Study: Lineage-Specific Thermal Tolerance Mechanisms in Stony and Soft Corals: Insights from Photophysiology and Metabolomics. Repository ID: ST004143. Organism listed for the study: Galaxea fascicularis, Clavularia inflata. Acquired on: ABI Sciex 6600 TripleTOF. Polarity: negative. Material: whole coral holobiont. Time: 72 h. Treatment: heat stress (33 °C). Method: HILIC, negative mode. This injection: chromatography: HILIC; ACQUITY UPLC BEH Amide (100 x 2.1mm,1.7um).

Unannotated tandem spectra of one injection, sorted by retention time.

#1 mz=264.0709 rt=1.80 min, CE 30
| mass | Relative [%] |
| :--- | :--- |
| 40.0214 | 100 |
| 42.0028 | 5 |
| 75.0082 | 3 |
| 84.0101 | 43 |
| 97.0284 | 11 |
| 161.0433 | 14 |

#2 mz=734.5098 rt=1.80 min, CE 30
| mass | Relative [%] |
| :--- | :--- |
| 301.2166 | 7 |
| 531.4397 | 11 |
| 734.5104 | 100 |

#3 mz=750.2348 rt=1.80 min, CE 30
| mass | Relative [%] |
| :--- | :--- |
| 301.2137 | 6 |
| 302.2211 | 5 |
| 303.2338 | 100 |
| 331.2621 | 11 |
| 464.3074 | 7 |
| 676.4706 | 5 |
| 676.5145 | 5 |
| 712.5403 | 6 |
| 750.2302 | 12 |

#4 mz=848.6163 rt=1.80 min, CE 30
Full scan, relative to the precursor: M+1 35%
| mass | Relative [%] |
| :--- | :--- |
| 335.2243 | 2 |
| 336.2221 | 1 |
| 458.2566 | 1 |
| 648.5981 | 1 |
| 744.4786 | 1 |
| 774.5460 | 2 |
| 782.6014 | 1 |
| 810.6077 | 1 |
| 810.6393 | 15 |
| 812.6303 | 2 |
| 812.6556 | 3 |
| 814.6014 | 1 |
| 845.9360 | 1 |
| 848.6235 | 100 |

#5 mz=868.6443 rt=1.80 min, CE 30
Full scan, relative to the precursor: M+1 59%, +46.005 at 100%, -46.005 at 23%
| mass | Relative [%] |
| :--- | :--- |
| 783.6104 | 5 |
| 794.5570 | 4 |
| 794.5858 | 4 |
| 808.6246 | 100 |

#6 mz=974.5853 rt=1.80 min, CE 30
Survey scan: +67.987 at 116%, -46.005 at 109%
| mass | Relative [%] |
| :--- | :--- |
| 103.0048 | 18 |
| 129.0105 | 4 |
| 191.0171 | 44 |
| 318.2100 | 13 |
| 327.2285 | 6 |
| 464.2947 | 45 |
| 464.3186 | 68 |
| 673.3223 | 18 |
| 673.3391 | 36 |
| 808.6045 | 90 |
| 808.6337 | 100 |
| 811.4984 | 50 |
| 974.5798 | 88 |

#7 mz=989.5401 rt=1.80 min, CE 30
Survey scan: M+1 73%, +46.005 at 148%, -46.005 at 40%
| mass | Relative [%] |
| :--- | :--- |
| 273.1856 | 10 |
| 275.1993 | 20 |
| 301.2133 | 13 |
| 379.1215 | 8 |
| 397.1353 | 53 |
| 415.1450 | 14 |
| 415.1632 | 4 |
| 653.2990 | 19 |
| 655.3250 | 37 |
| 673.3339 | 100 |
| 673.3635 | 26 |
| 809.6186 | 10 |
| 929.5222 | 67 |
| 929.5724 | 8 |

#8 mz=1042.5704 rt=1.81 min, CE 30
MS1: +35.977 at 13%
| mass | Relative [%] |
| :--- | :--- |
| 84.0079 | 16 |
| 301.2146 | 40 |
| 379.1362 | 9 |
| 397.1412 | 16 |
| 655.3349 | 47 |
| 681.3245 | 39 |
| 681.3549 | 15 |
| 699.3631 | 19 |
| 700.3488 | 12 |
| 784.3140 | 17 |
| 929.5296 | 13 |
| 957.5338 | 50 |
| 957.5609 | 80 |
| 1042.5598 | 100 |

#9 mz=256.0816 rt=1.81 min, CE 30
| mass | Relative [%] |
| :--- | :--- |
| 59.0149 | 49 |
| 61.9895 | 10 |
| 75.0099 | 12 |
| 79.9603 | 9 |
| 93.9726 | 20 |
| 96.9613 | 100 |
| 152.0386 | 13 |
| 170.9968 | 14 |
| 182.0484 | 72 |

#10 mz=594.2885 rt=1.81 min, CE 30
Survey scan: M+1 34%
| mass | Relative [%] |
| :--- | :--- |
| 40.0205 | 18 |
| 84.0093 | 100 |
| 229.1948 | 11 |
| 253.0924 | 49 |
| 273.1681 | 9 |
| 273.1863 | 19 |
| 338.0504 | 8 |
| 338.0737 | 3 |
| 534.2612 | 10 |
| 567.3364 | 2 |

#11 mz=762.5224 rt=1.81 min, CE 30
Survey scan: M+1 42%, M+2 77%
| mass | Relative [%] |
| :--- | :--- |
| 179.0573 | 1 |
| 688.5220 | 1 |
| 726.5245 | 15 |
| 726.5508 | 34 |
| 762.5231 | 100 |

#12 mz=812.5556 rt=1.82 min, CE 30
| mass | Relative [%] |
| :--- | :--- |
| 89.0240 | 3 |
| 631.5867 | 8 |
| 632.5841 | 11 |
| 649.5884 | 6 |
| 727.5511 | 16 |
| 738.5068 | 9 |
| 738.5345 | 5 |
| 751.5579 | 2 |
| 752.5522 | 19 |
| 752.5740 | 8 |
| 785.5338 | 12 |
| 785.5591 | 10 |
| 794.5297 | 3 |
| 812.5601 | 100 |

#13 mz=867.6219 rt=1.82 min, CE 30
| mass | Relative [%] |
| :--- | :--- |
| 782.6147 | 100 |
| 785.5336 | 2 |
| 793.5566 | 15 |
| 793.6024 | 2 |
| 807.6068 | 16 |
| 812.5461 | 6 |
| 812.5990 | 4 |
| 812.6417 | 9 |
| 812.6873 | 3 |

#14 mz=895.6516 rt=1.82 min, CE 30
| mass | Relative [%] |
| :--- | :--- |
| 84.0072 | 4 |
| 630.5782 | 3 |
| 782.6204 | 8 |
| 791.5646 | 4 |
| 810.6393 | 100 |
| 821.5773 | 13 |
| 895.6564 | 13 |

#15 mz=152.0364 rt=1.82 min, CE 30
| mass | Relative [%] |
| :--- | :--- |
| 79.9568 | 100 |
| 93.9731 | 14 |
| 114.9422 | 18 |
| 116.9360 | 12 |
| 122.0322 | 19 |

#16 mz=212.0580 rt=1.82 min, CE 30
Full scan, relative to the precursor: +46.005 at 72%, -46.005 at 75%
| mass | Relative [%] |
| :--- | :--- |
| 59.0138 | 100 |
| 79.9571 | 28 |
| 138.0227 | 16 |

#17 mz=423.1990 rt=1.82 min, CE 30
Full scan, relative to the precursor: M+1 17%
| mass | Relative [%] |
| :--- | :--- |
| 59.0142 | 48 |
| 61.9895 | 82 |
| 83.0482 | 19 |
| 87.0511 | 58 |
| 97.0263 | 82 |
| 144.0144 | 100 |
| 153.0955 | 52 |
| 218.0255 | 92 |
| 273.2239 | 34 |

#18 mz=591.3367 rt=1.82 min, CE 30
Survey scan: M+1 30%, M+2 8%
| mass | Relative [%] |
| :--- | :--- |
| 103.0034 | 3 |
| 253.0869 | 2 |
| 273.1830 | 3 |
| 275.0603 | 2 |
| 355.1906 | 4 |
| 375.2322 | 2 |
| 393.2293 | 4 |
| 514.3000 | 7 |
| 532.3060 | 6 |
| 564.3322 | 100 |
| 591.3445 | 42 |

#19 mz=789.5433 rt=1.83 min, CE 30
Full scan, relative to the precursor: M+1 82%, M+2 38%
| mass | Relative [%] |
| :--- | :--- |
| 61.9892 | 100 |

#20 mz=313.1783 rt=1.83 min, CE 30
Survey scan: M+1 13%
| mass | Relative [%] |
| :--- | :--- |
| 59.0158 | 70 |
| 74.9897 | 45 |
| 85.0325 | 24 |
| 89.0231 | 12 |
| 91.0199 | 100 |

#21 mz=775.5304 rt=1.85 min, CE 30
| mass | Relative [%] |
| :--- | :--- |
| 61.9883 | 100 |
| 265.1473 | 3 |
| 693.4733 | 3 |
| 714.5400 | 4 |
| 715.5117 | 7 |
| 715.5516 | 34 |
| 754.5347 | 3 |
| 754.5753 | 6 |
| 754.6105 | 10 |
| 775.5336 | 66 |

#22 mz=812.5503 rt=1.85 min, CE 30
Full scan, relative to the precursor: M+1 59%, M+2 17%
| mass | Relative [%] |
| :--- | :--- |
| 614.4540 | 1 |
| 631.5953 | 1 |
| 632.5752 | 2 |
| 727.5602 | 6 |
| 735.5176 | 1 |
| 738.5047 | 6 |
| 749.4968 | 1 |
| 749.5477 | 1 |
| 752.5525 | 11 |
| 752.5977 | 1 |
| 753.5078 | 1 |
| 785.5454 | 10 |
| 812.5568 | 100 |

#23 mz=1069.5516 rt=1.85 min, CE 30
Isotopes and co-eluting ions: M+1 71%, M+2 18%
| mass | Relative [%] |
| :--- | :--- |
| 699.3596 | 1 |
| 1009.5804 | 1 |
| 1066.1628 | 1 |
| 1069.5615 | 100 |

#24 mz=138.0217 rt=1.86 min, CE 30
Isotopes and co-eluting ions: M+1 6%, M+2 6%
| mass | Relative [%] |
| :--- | :--- |
| 45.9952 | 3 |
| 79.9583 | 100 |
| 108.0215 | 14 |

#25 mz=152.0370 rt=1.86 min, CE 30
| mass | Relative [%] |
| :--- | :--- |
| 45.9929 | 6 |
| 79.9586 | 100 |
| 121.0313 | 9 |
| 122.0380 | 9 |

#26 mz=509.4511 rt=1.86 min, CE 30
| mass | Relative [%] |
| :--- | :--- |
| 89.0251 | 5 |
| 119.0331 | 10 |
| 143.0360 | 5 |
| 149.1340 | 3 |
| 161.0430 | 14 |
| 229.1943 | 34 |
| 253.0955 | 100 |
| 253.2127 | 7 |
| 255.1768 | 9 |
| 255.2286 | 9 |
| 255.2425 | 4 |
| 273.1790 | 40 |
| 281.2520 | 10 |
| 283.2637 | 6 |

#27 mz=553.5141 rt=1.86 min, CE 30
| mass | Relative [%] |
| :--- | :--- |
| 253.0992 | 83 |
| 255.2357 | 100 |
| 265.1429 | 17 |
| 317.2127 | 56 |

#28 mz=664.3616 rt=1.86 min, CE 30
| mass | Relative [%] |
| :--- | :--- |
| 199.1342 | 100 |

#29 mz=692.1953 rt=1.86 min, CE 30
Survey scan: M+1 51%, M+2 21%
| mass | Relative [%] |
| :--- | :--- |
| 531.1572 | 100 |
| 607.1711 | 32 |

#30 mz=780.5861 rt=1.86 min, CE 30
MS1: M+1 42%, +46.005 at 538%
| mass | Relative [%] |
| :--- | :--- |
| 303.2183 | 1 |
| 303.2307 | 2 |
| 331.2610 | 1 |
| 550.4904 | 1 |
| 600.5279 | 1 |
| 618.5639 | 1 |
| 712.5405 | 1 |
| 762.4730 | 1 |
| 780.5901 | 100 |

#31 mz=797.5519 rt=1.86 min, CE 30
| mass | Relative [%] |
| :--- | :--- |
| 89.0219 | 4 |
| 119.0356 | 5 |
| 315.2046 | 6 |
| 333.2148 | 4 |
| 531.1602 | 5 |
| 616.5451 | 8 |
| 617.5525 | 11 |
| 617.5767 | 16 |
| 635.5695 | 25 |
| 712.5317 | 100 |
| 723.4971 | 6 |
| 754.5598 | 6 |
| 780.5894 | 45 |
| 797.5417 | 33 |

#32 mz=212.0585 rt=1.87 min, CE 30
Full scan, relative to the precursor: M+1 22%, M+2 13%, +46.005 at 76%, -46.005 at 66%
| mass | Relative [%] |
| :--- | :--- |
| 59.0149 | 100 |
| 79.9580 | 43 |
| 138.0244 | 25 |

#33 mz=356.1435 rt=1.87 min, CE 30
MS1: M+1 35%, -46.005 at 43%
| mass | Relative [%] |
| :--- | :--- |
| 61.9890 | 100 |
| 123.0904 | 60 |
| 131.9954 | 10 |
| 134.0452 | 42 |

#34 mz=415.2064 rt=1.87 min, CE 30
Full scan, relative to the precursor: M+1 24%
| mass | Relative [%] |
| :--- | :--- |
| 59.0158 | 20 |
| 61.9869 | 44 |
| 61.9928 | 10 |
| 75.0058 | 6 |
| 101.0213 | 13 |
| 253.2067 | 100 |
| 271.2027 | 76 |

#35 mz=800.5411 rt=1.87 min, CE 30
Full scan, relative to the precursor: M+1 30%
| mass | Relative [%] |
| :--- | :--- |
| 87.0099 | 2 |
| 277.1990 | 4 |
| 301.2110 | 18 |
| 712.5200 | 9 |
| 712.5547 | 3 |
| 726.5309 | 27 |
| 726.5618 | 26 |
| 740.5555 | 6 |
| 740.5995 | 5 |
| 750.5464 | 100 |
| 750.5626 | 41 |
| 754.5707 | 18 |
| 768.5629 | 3 |
| 800.5521 | 24 |

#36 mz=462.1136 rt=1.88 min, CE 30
| mass | Relative [%] |
| :--- | :--- |
| 70.0294 | 4 |
| 120.0102 | 2 |
| 120.0148 | 4 |
| 148.0067 | 100 |
| 196.0349 | 9 |
| 265.1464 | 4 |
| 340.1873 | 11 |
| 405.3139 | 2 |

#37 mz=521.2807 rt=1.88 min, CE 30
| mass | Relative [%] |
| :--- | :--- |
| 152.9958 | 4 |
| 227.0290 | 6 |
| 293.2466 | 86 |
| 328.2384 | 4 |
| 335.2274 | 6 |
| 521.2848 | 100 |

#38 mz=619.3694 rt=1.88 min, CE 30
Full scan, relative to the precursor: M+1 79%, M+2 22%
| mass | Relative [%] |
| :--- | :--- |
| 421.2722 | 8 |
| 466.3104 | 2 |
| 506.3105 | 4 |
| 542.3240 | 7 |
| 560.3208 | 5 |
| 560.3409 | 4 |
| 592.3628 | 100 |
| 619.3765 | 90 |

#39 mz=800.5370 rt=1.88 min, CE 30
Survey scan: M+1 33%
| mass | Relative [%] |
| :--- | :--- |
| 277.2212 | 6 |
| 301.2174 | 6 |
| 715.5434 | 12 |
| 726.5497 | 100 |
| 738.5334 | 13 |
| 740.5345 | 13 |
| 750.5189 | 31 |
| 750.5443 | 94 |
| 750.6523 | 15 |
| 753.5444 | 10 |
| 754.5771 | 5 |
| 756.3803 | 7 |
| 773.5623 | 12 |
| 800.5363 | 30 |

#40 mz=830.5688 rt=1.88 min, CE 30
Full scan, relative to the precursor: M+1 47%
| mass | Relative [%] |
| :--- | :--- |
| 61.9884 | 13 |
| 103.0016 | 16 |
| 709.5100 | 15 |
| 709.5380 | 8 |
| 710.5154 | 10 |
| 726.5562 | 52 |
| 750.5273 | 8 |
| 756.5825 | 53 |
| 768.5756 | 9 |
| 768.5969 | 8 |
| 778.5751 | 23 |
| 780.5805 | 100 |
| 812.5898 | 10 |
| 830.5804 | 96 |

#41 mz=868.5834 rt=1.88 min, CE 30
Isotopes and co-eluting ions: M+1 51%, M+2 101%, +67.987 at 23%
| mass | Relative [%] |
| :--- | :--- |
| 315.2300 | 2 |
| 331.2562 | 3 |
| 679.4525 | 3 |
| 705.4922 | 7 |
| 706.4936 | 7 |
| 749.5276 | 9 |
| 764.5547 | 14 |
| 778.5728 | 17 |
| 794.5712 | 100 |
| 806.5756 | 4 |
| 808.6299 | 9 |
| 818.5807 | 5 |
| 852.5890 | 3 |
| 868.5743 | 11 |

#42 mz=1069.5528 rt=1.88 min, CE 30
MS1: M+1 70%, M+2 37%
| mass | Relative [%] |
| :--- | :--- |
| 721.5035 | 1 |
| 794.5651 | 1 |
| 1066.1234 | 1 |
| 1066.1830 | 1 |
| 1069.5588 | 100 |

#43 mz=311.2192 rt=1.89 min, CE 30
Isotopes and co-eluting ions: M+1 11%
| mass | Relative [%] |
| :--- | :--- |
| 59.0155 | 100 |
| 83.0496 | 38 |
| 114.0563 | 30 |
| 133.0130 | 11 |
| 135.0788 | 22 |
| 137.0950 | 65 |
| 181.0790 | 50 |
| 181.0922 | 75 |
| 267.1942 | 15 |

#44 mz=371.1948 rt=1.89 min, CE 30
| mass | Relative [%] |
| :--- | :--- |
| 59.0132 | 12 |
| 103.0063 | 4 |
| 135.0854 | 9 |
| 223.0309 | 17 |
| 249.1154 | 12 |
| 255.2166 | 45 |
| 273.2208 | 100 |
| 335.2144 | 7 |

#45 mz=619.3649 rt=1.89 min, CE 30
| mass | Relative [%] |
| :--- | :--- |
| 421.2582 | 3 |
| 421.2819 | 3 |
| 464.3102 | 3 |
| 542.3243 | 8 |
| 560.3389 | 10 |
| 592.3623 | 100 |
| 619.3657 | 60 |

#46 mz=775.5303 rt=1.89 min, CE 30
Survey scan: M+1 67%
| mass | Relative [%] |
| :--- | :--- |
| 61.9888 | 100 |
| 546.4938 | 13 |
| 564.4871 | 2 |
| 693.4738 | 6 |
| 715.5187 | 3 |
| 715.5546 | 16 |
| 726.5325 | 18 |
| 726.5593 | 17 |
| 757.5413 | 3 |
| 775.5293 | 22 |

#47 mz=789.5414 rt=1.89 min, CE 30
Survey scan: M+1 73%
| mass | Relative [%] |
| :--- | :--- |
| 61.9889 | 100 |
| 726.5650 | 3 |
| 729.5659 | 4 |
| 789.5386 | 43 |

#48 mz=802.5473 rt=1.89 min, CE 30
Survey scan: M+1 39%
| mass | Relative [%] |
| :--- | :--- |
| 303.2392 | 4 |
| 466.3314 | 3 |
| 714.5546 | 2 |
| 728.5423 | 4 |
| 728.5634 | 6 |
| 750.5429 | 16 |
| 752.5588 | 100 |
| 752.6276 | 2 |
| 784.5422 | 5 |

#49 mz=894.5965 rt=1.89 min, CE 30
| mass | Relative [%] |
| :--- | :--- |
| 167.0829 | 2 |
| 329.2447 | 6 |
| 331.2553 | 3 |
| 731.4659 | 2 |
| 731.5071 | 11 |
| 732.4968 | 4 |
| 750.5224 | 3 |
| 776.5742 | 3 |
| 790.5257 | 8 |
| 790.5616 | 25 |
| 819.6196 | 3 |
| 820.5935 | 100 |
| 830.9485 | 3 |
| 894.6057 | 25 |

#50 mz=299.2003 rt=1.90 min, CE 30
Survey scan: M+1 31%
| mass | Relative [%] |
| :--- | :--- |
| 202.0741 | 100 |

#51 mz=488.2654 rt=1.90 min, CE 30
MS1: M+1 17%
| mass | Relative [%] |
| :--- | :--- |
| 126.0542 | 5 |
| 255.2093 | 12 |
| 273.2231 | 47 |
| 291.2328 | 12 |
| 299.2019 | 16 |
| 317.2104 | 43 |
| 335.2189 | 100 |
| 335.2452 | 2 |
| 335.2645 | 3 |
| 464.3188 | 26 |

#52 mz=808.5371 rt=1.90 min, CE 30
| mass | Relative [%] |
| :--- | :--- |
| 89.0264 | 7 |
| 94.9792 | 51 |
| 179.0555 | 26 |
| 331.2642 | 75 |
| 628.5700 | 49 |
| 726.5347 | 21 |
| 726.5700 | 100 |
| 726.6013 | 21 |
| 748.5120 | 21 |
| 751.5173 | 11 |
| 751.5414 | 75 |
| 751.5604 | 16 |
| 756.5923 | 54 |
| 758.6105 | 32 |

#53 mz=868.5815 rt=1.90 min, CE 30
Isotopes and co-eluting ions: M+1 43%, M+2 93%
| mass | Relative [%] |
| :--- | :--- |
| 331.2631 | 3 |
| 679.4757 | 3 |
| 705.4843 | 12 |
| 706.4918 | 8 |
| 749.5318 | 5 |
| 752.5660 | 14 |
| 764.5624 | 14 |
| 794.5703 | 100 |
| 806.5668 | 3 |
| 808.6238 | 3 |

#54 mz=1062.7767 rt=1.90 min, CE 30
| mass | Relative [%] |
| :--- | :--- |
| 103.0022 | 12 |
| 335.2337 | 5 |
| 724.5238 | 2 |
| 726.5468 | 100 |
| 726.5861 | 13 |
| 726.6198 | 3 |
| 728.5479 | 6 |
| 728.5654 | 3 |
| 794.5839 | 6 |
| 868.5094 | 5 |
| 958.5370 | 3 |
| 958.5648 | 16 |
| 1062.7847 | 19 |

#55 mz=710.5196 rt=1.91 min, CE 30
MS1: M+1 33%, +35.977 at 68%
| mass | Relative [%] |
| :--- | :--- |
| 89.0216 | 4 |
| 101.0268 | 3 |
| 377.2418 | 16 |
| 406.2846 | 11 |
| 507.4297 | 6 |
| 507.4381 | 12 |
| 530.4528 | 3 |
| 531.1641 | 9 |
| 555.2855 | 6 |
| 710.5144 | 100 |

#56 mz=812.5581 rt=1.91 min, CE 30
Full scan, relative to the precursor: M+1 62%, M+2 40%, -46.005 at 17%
| mass | Relative [%] |
| :--- | :--- |
| 255.2331 | 1 |
| 275.1999 | 1 |
| 303.2294 | 1 |
| 727.5460 | 3 |
| 735.5031 | 1 |
| 738.4795 | 2 |
| 738.5068 | 5 |
| 750.5357 | 1 |
| 752.5549 | 18 |
| 752.5950 | 1 |
| 762.5280 | 1 |
| 785.5490 | 10 |
| 812.5573 | 100 |

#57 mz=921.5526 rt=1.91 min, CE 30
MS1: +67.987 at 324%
| mass | Relative [%] |
| :--- | :--- |
| 379.1234 | 2 |
| 724.5211 | 2 |
| 776.5126 | 2 |
| 776.5654 | 17 |
| 776.5842 | 5 |
| 777.5453 | 5 |
| 829.5960 | 7 |
| 836.6174 | 5 |
| 850.6118 | 4 |
| 903.5396 | 7 |
| 903.5649 | 2 |
| 921.5588 | 100 |

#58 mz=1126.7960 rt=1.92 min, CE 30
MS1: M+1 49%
| mass | Relative [%] |
| :--- | :--- |
| 315.2016 | 4 |
| 333.2021 | 8 |
| 713.5447 | 6 |
| 778.5724 | 16 |
| 1126.8016 | 100 |

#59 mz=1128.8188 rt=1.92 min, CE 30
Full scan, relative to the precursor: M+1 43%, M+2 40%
| mass | Relative [%] |
| :--- | :--- |
| 162.0240 | 2 |
| 333.0234 | 5 |
| 333.2056 | 10 |
| 333.2296 | 2 |
| 780.5645 | 15 |
| 1128.8062 | 100 |

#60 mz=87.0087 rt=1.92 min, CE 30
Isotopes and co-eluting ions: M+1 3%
| mass | Relative [%] |
| :--- | :--- |
| 41.0063 | 100 |

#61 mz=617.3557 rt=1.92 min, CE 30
| mass | Relative [%] |
| :--- | :--- |
| 401.2440 | 5 |
| 419.2575 | 5 |
| 464.2858 | 3 |
| 464.3112 | 37 |
| 464.3350 | 5 |
| 540.3167 | 8 |
| 590.3431 | 100 |
| 617.3557 | 41 |

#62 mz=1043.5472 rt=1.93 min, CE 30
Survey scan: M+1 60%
| mass | Relative [%] |
| :--- | :--- |
| 301.2112 | 2 |
| 379.1220 | 2 |
| 397.1400 | 3 |
| 673.3164 | 2 |
| 681.3438 | 2 |
| 750.5455 | 33 |
| 750.5851 | 5 |
| 824.5884 | 3 |
| 824.6098 | 2 |
| 983.5793 | 2 |
| 983.5992 | 2 |
| 1043.5427 | 100 |

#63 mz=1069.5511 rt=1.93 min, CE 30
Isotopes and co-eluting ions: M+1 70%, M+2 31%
| mass | Relative [%] |
| :--- | :--- |
| 1043.5421 | 1 |
| 1069.5609 | 100 |

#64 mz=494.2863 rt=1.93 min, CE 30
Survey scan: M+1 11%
| mass | Relative [%] |
| :--- | :--- |
| 152.9966 | 100 |
| 437.2499 | 8 |
| 437.2704 | 97 |

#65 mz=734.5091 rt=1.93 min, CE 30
| mass | Relative [%] |
| :--- | :--- |
| 301.2134 | 100 |
| 329.2429 | 17 |
| 330.2609 | 26 |
| 376.1456 | 37 |
| 450.2936 | 51 |
| 698.4237 | 51 |

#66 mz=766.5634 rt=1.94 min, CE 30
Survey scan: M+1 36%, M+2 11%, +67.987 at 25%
| mass | Relative [%] |
| :--- | :--- |
| 275.2010 | 1 |
| 303.2308 | 9 |
| 317.2491 | 2 |
| 466.3491 | 1 |
| 608.1873 | 1 |
| 679.4697 | 3 |
| 716.5233 | 1 |
| 766.5695 | 100 |

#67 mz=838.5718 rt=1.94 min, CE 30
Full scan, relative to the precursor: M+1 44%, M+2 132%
| mass | Relative [%] |
| :--- | :--- |
| 301.2157 | 3 |
| 764.5256 | 100 |
| 778.5710 | 13 |
| 838.5715 | 17 |

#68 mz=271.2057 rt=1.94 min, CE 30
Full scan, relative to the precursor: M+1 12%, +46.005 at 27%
| mass | Relative [%] |
| :--- | :--- |
| 61.9894 | 14 |
| 65.9970 | 73 |
| 96.9582 | 44 |
| 117.9235 | 20 |
| 123.0316 | 100 |
| 156.0183 | 23 |

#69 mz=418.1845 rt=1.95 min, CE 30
| mass | Relative [%] |
| :--- | :--- |
| 61.9891 | 61 |
| 84.0106 | 30 |
| 191.1078 | 45 |
| 265.1424 | 40 |
| 265.1518 | 100 |

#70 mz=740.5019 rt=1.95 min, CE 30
| mass | Relative [%] |
| :--- | :--- |
| 255.2280 | 8 |
| 303.2330 | 6 |
| 328.2188 | 24 |
| 377.2337 | 10 |
| 437.2602 | 10 |
| 532.4732 | 8 |
| 537.4853 | 64 |
| 590.3553 | 16 |
| 666.4792 | 13 |
| 680.4797 | 9 |
| 712.5316 | 100 |
| 740.5051 | 47 |

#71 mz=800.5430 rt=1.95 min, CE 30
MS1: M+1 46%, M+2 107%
| mass | Relative [%] |
| :--- | :--- |
| 87.0064 | 2 |
| 277.2194 | 3 |
| 466.3226 | 3 |
| 679.4638 | 5 |
| 712.5414 | 6 |
| 726.5418 | 40 |
| 750.5380 | 100 |

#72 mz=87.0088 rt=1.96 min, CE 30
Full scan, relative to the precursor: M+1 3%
| mass | Relative [%] |
| :--- | :--- |
| 41.0043 | 100 |

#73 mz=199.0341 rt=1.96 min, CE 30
| mass | Relative [%] |
| :--- | :--- |
| 40.0231 | 22 |
| 41.9976 | 17 |
| 42.9995 | 34 |
| 45.9940 | 58 |
| 59.0115 | 79 |
| 84.0113 | 16 |
| 94.0299 | 100 |
| 116.9287 | 74 |
| 116.9398 | 19 |

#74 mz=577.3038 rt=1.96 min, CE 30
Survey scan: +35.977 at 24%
| mass | Relative [%] |
| :--- | :--- |
| 299.0394 | 31 |
| 339.0728 | 51 |
| 486.2206 | 10 |
| 550.3024 | 3 |
| 577.3029 | 100 |

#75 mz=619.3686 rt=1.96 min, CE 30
| mass | Relative [%] |
| :--- | :--- |
| 542.3078 | 3 |
| 542.3293 | 3 |
| 560.3325 | 3 |
| 592.3640 | 100 |
| 619.3708 | 61 |

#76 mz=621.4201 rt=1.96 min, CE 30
| mass | Relative [%] |
| :--- | :--- |
| 284.2491 | 7 |
| 327.2309 | 6 |
| 328.2280 | 9 |
| 328.2412 | 4 |
| 513.2300 | 4 |
| 513.2569 | 8 |
| 546.3510 | 5 |
| 547.3292 | 14 |
| 547.3541 | 11 |
| 575.4050 | 4 |
| 577.2478 | 100 |
| 592.3774 | 4 |
| 594.3720 | 30 |
| 621.4153 | 6 |

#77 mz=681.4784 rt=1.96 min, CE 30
| mass | Relative [%] |
| :--- | :--- |
| 87.0061 | 5 |
| 235.0822 | 2 |
| 257.2235 | 2 |
| 301.2100 | 2 |
| 301.2232 | 13 |
| 377.2496 | 58 |
| 378.2445 | 4 |
| 379.2495 | 4 |
| 395.2535 | 18 |
| 577.2275 | 9 |
| 681.4832 | 100 |

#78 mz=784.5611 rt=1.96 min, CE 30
| mass | Relative [%] |
| :--- | :--- |
| 283.2448 | 6 |
| 327.2259 | 19 |
| 327.2428 | 9 |
| 710.4806 | 12 |
| 724.5363 | 18 |
| 784.5656 | 100 |

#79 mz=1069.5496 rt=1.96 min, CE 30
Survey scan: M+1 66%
| mass | Relative [%] |
| :--- | :--- |
| 750.5505 | 6 |
| 824.5985 | 1 |
| 1066.1320 | 1 |
| 1069.5605 | 100 |

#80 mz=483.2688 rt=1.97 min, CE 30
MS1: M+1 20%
| mass | Relative [%] |
| :--- | :--- |
| 145.0162 | 3 |
| 152.9981 | 6 |
| 227.0333 | 5 |
| 253.0845 | 2 |
| 255.2327 | 100 |

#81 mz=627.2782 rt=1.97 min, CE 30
| mass | Relative [%] |
| :--- | :--- |
| 61.9867 | 1 |
| 103.0048 | 1 |
| 112.0361 | 1 |
| 247.1667 | 2 |
| 253.0946 | 1 |
| 327.2271 | 1 |
| 533.1692 | 4 |
| 533.1850 | 1 |
| 543.3116 | 4 |
| 543.3334 | 5 |
| 553.3078 | 1 |
| 565.2068 | 3 |
| 600.3973 | 4 |
| 627.2839 | 100 |

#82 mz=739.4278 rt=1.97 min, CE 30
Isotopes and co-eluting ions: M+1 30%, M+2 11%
| mass | Relative [%] |
| :--- | :--- |
| 535.4783 | 1 |
| 657.4800 | 1 |
| 739.4333 | 100 |

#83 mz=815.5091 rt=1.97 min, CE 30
| mass | Relative [%] |
| :--- | :--- |
| 255.2330 | 2 |
| 277.2185 | 3 |
| 694.4575 | 3 |
| 695.4476 | 2 |
| 740.5186 | 10 |
| 741.5244 | 100 |
| 753.5214 | 4 |
| 753.5662 | 2 |
| 754.5813 | 4 |
| 755.5743 | 5 |
| 815.5185 | 7 |

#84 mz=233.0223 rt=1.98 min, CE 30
| mass | Relative [%] |
| :--- | :--- |
| 41.9987 | 21 |
| 44.0144 | 10 |
| 59.0148 | 18 |
| 61.9900 | 42 |
| 70.0300 | 12 |
| 79.9569 | 77 |
| 81.0373 | 14 |
| 86.0233 | 15 |
| 99.0115 | 13 |
| 110.0236 | 10 |
| 154.9476 | 100 |
| 196.9088 | 44 |
| 214.9059 | 9 |
| 214.9205 | 14 |

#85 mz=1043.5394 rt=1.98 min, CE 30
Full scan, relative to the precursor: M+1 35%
| mass | Relative [%] |
| :--- | :--- |
| 397.1332 | 1 |
| 655.3293 | 1 |
| 740.5222 | 1 |
| 958.5587 | 2 |
| 983.5754 | 1 |
| 1043.5446 | 100 |

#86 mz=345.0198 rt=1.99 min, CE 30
| mass | Relative [%] |
| :--- | :--- |
| 79.9578 | 27 |
| 147.0440 | 20 |
| 157.9957 | 46 |
| 165.0605 | 10 |
| 172.0071 | 100 |
| 229.0859 | 12 |
| 249.0276 | 13 |
| 250.0440 | 10 |
| 265.0786 | 3 |

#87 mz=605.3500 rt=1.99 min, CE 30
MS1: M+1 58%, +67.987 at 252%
| mass | Relative [%] |
| :--- | :--- |
| 148.0108 | 4 |
| 309.2085 | 9 |
| 490.3299 | 33 |
| 578.3427 | 100 |
| 605.3416 | 57 |

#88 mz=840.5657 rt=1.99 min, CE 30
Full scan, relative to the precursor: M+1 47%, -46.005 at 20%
| mass | Relative [%] |
| :--- | :--- |
| 667.2126 | 2 |
| 766.5381 | 100 |
| 780.5961 | 6 |

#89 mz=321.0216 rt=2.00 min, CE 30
| mass | Relative [%] |
| :--- | :--- |
| 70.0308 | 100 |
| 70.0365 | 24 |
| 148.0032 | 85 |

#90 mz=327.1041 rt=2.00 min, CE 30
| mass | Relative [%] |
| :--- | :--- |
| 59.0157 | 60 |
| 61.9908 | 52 |
| 65.9982 | 36 |
| 80.9634 | 40 |
| 112.0381 | 100 |
| 156.0087 | 69 |

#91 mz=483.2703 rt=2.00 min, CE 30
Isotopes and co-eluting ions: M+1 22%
| mass | Relative [%] |
| :--- | :--- |
| 152.9905 | 3 |
| 153.0154 | 2 |
| 227.0340 | 7 |
| 255.2328 | 100 |
| 391.2079 | 4 |
| 483.2675 | 55 |
